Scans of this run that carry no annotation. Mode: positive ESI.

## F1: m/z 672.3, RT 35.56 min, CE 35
474.3 5
492.2 100
510.2 39
636.4 4
654.2 31

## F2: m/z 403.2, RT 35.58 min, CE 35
184.9 26
187.0 47
189.1 37
201.1 13
214.6 12
215.2 17
219.1 98
241.1 21
244.3 10
253.2 10
256.1 10
257.0 8
284.1 14
285.7 13
298.2 76
328.1 50
357.2 10
359.1 38
360.3 14
372.9 10
374.7 18
376.3 8
380.1 8
385.3 100
386.1 10
390.8 11
393.9 20
395.0 15

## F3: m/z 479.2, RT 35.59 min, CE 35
147.9 19
160.0 100
172.0 13
184.1 18
190.1 22
191.0 73
202.1 16
214.1 17
226.1 10
238.1 17
242.1 9
256.0 18
268.0 7
274.2 9
286.2 9
322.2 26
353.3 62
364.5 10
400.2 8
412.2 8
418.3 38
435.2 78
436.3 12
460.3 7
461.4 32
466.5 9
470.1 8
472.5 24

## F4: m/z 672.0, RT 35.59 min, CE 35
474.4 7
492.2 100
500.3 3
509.8 7
510.4 25
636.3 3
653.6 6
654.4 30

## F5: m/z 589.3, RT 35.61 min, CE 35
185.0 4
314.2 16
323.4 5
325.1 5
343.2 4
382.4 4
383.2 4
399.2 9
401.1 4
405.2 6
427.2 100
438.1 11
456.2 22
468.4 4
470.1 4
486.2 6
496.3 9
514.2 90
544.3 4
571.3 17

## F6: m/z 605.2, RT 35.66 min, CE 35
233.1 21
245.3 10
263.2 81
280.9 16
327.1 12
425.1 15
440.2 16
443.1 100
469.0 14
471.4 14
487.3 21
488.4 22
490.2 10
506.4 10
515.4 12
516.3 10
553.1 24
560.2 12
565.9 12
569.3 13
574.1 15
578.5 10
586.6 36
587.5 52
592.6 22
593.7 14
596.0 12
596.8 10

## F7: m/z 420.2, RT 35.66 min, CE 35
203.0 24
213.0 9
217.2 49
231.1 36
286.1 11
287.2 23
296.8 42
304.7 13
321.1 7
330.3 19
331.3 8
332.4 24
347.3 22
361.3 42
362.7 11
364.3 8
375.6 33
378.4 100
382.7 10
384.2 9
389.9 39
396.5 16
402.3 33
403.4 19
404.5 30
405.6 8
407.9 13
410.9 50

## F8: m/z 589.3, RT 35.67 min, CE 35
185.1 5
314.2 15
323.2 4
343.0 6
382.1 4
399.3 8
401.1 5
405.1 3
427.2 100
428.4 3
438.3 8
456.3 11
486.1 8
496.2 13
514.2 88
570.5 10
571.3 16

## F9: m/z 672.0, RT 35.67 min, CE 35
350.1 4
440.2 5
474.4 14
490.1 3
491.8 18
492.4 100
497.0 5
500.4 19
509.6 10
510.2 46
521.3 4
530.0 4
553.2 11
556.5 5
557.3 5
609.0 4
611.4 6
613.9 3
636.4 12
642.9 4
646.1 4
653.5 19
654.3 48
659.3 5

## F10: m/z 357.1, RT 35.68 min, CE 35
147.0 41
147.9 8
151.0 12
159.0 8
199.1 29
214.3 7
227.1 91
228.1 10
229.0 11
231.1 7
242.2 16
255.2 9
269.4 8
271.1 9
283.1 9
289.2 7
291.4 7
297.2 11
311.3 21
312.1 11
313.9 15
315.7 9
338.0 16
339.2 100
339.9 15
346.7 11
347.9 75
350.6 12

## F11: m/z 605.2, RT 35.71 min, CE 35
173.1 6
215.1 12
233.1 17
245.1 16
263.1 100
280.7 14
370.1 6
424.9 12
442.5 44
443.3 44
458.6 8
469.4 7
472.4 9
487.3 17
489.6 10
524.3 6
552.6 8
560.8 10
565.5 8
568.7 11
570.4 10
586.0 15
587.2 34
588.8 8
592.6 12
593.8 26
595.7 14
596.5 10

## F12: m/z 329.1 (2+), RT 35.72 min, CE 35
235.1 9
261.1 68
269.2 6
297.3 4
306.2 14
311.3 13
315.1 8
320.2 100
397.3 59
398.4 5
423.3 15
542.3 5
570.4 4

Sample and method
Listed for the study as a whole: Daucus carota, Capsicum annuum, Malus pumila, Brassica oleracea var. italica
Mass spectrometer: LTQ-FT (Thermo Fisher Scientific)
Run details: organism: Citrus unshiu; tissue: peeled fruit; isolate: KDRI2022_SE62_KP010
Title: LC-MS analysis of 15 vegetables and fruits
